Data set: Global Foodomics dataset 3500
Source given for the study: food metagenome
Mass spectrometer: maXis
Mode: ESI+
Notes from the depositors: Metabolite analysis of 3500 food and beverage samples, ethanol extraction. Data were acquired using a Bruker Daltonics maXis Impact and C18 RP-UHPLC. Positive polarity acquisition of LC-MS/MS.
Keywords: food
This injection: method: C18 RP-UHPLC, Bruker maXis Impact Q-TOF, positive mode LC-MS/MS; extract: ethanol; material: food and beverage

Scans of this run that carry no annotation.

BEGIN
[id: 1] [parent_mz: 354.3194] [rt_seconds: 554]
# MZ,norm. int.
184.0728,999
264.2680,480
124.9979,133
265.2703,112
185.0762,44
END

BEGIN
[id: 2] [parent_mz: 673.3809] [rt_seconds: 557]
# MZ,norm. int.
341.3043,999
213.0380,477
342.3100,295
117.0539,123
185.0443,106
437.2884,103
383.3166,99
409.2940,73
184.0717,68
613.3575,54
670.9504,54
171.0293,50
438.2917,45
614.3536,40
670.4571,38
214.0399,38
575.5073,37
267.2687,31
END

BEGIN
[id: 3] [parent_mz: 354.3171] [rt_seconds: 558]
# MZ,norm. int.
184.0721,999
264.2677,648
265.2708,151
124.9985,121
236.2402,65
185.0813,52
86.0946,43
END

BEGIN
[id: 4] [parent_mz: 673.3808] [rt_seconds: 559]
# MZ,norm. int.
341.3049,999
213.0385,461
383.3144,375
117.0533,271
437.2906,255
342.3088,233
171.0266,125
384.3177,118
409.2948,106
159.0649,71
214.0422,70
185.0409,64
267.2674,56
438.2943,54
613.3600,51
184.0751,43
109.1006,29
614.3615,29
END

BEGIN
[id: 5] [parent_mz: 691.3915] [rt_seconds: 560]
# MZ,norm. int.
184.0725,999
383.3154,590
549.4880,497
341.3052,426
384.3230,205
550.4922,182
117.0527,140
213.0373,99
159.0641,96
437.2933,86
342.3018,77
267.2681,70
171.0263,50
185.0748,49
613.3640,45
551.4990,41
614.3648,40
631.3586,36
END

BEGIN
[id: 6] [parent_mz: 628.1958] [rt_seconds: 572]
# MZ,norm. int.
355.0693,999
223.0632,646
299.0608,586
356.0721,388
285.0081,366
225.0426,249
359.0262,249
371.1001,211
300.0598,172
357.0666,151
224.0644,132
301.0557,115
281.0488,103
286.0093,100
360.0309,99
372.0985,95
625.0297,87
373.0858,85
END

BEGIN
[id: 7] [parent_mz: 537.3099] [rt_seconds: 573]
# MZ,norm. int.
537.3120,999
535.3601,413
391.2458,101
209.1153,60
181.0837,39
127.1119,32
282.2771,30
327.2500,30
369.2641,27
349.2346,26
355.2821,18
341.3056,17
535.2712,16
END

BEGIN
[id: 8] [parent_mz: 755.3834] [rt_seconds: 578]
# MZ,norm. int.
184.0724,999
373.0734,357
755.3837,265
383.3157,82
257.0268,81
374.0764,58
639.3351,48
185.0745,46
124.9984,23
END

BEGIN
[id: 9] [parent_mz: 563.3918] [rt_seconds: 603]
# MZ,norm. int.
563.3936,999
282.2785,239
209.1157,229
310.3119,225
181.0819,186
391.2470,151
383.3167,125
561.3946,93
392.2451,86
299.3070,77
356.2855,55
155.1440,54
END

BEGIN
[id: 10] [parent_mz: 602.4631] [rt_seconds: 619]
# MZ,norm. int.
132.1010,999
86.0968,434
133.1041,67
327.2548,62
END

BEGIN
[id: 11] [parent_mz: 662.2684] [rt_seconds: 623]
# MZ,norm. int.
493.3506,999
327.2534,360
494.3509,283
349.2343,153
127.1112,86
328.2560,84
495.3617,57
489.3553,52
467.3705,46
355.2864,43
195.0903,40
519.3657,36
329.2601,34
383.3212,31
END

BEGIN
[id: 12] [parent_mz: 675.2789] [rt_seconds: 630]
# MZ,norm. int.
507.3656,999
508.3694,282
341.2672,161
363.2509,88
327.2542,82
509.3739,58
349.2371,53
127.1102,39
364.2492,32
355.2809,30
575.5098,25
184.0719,23
195.0867,22
342.2734,21
323.1804,20
END
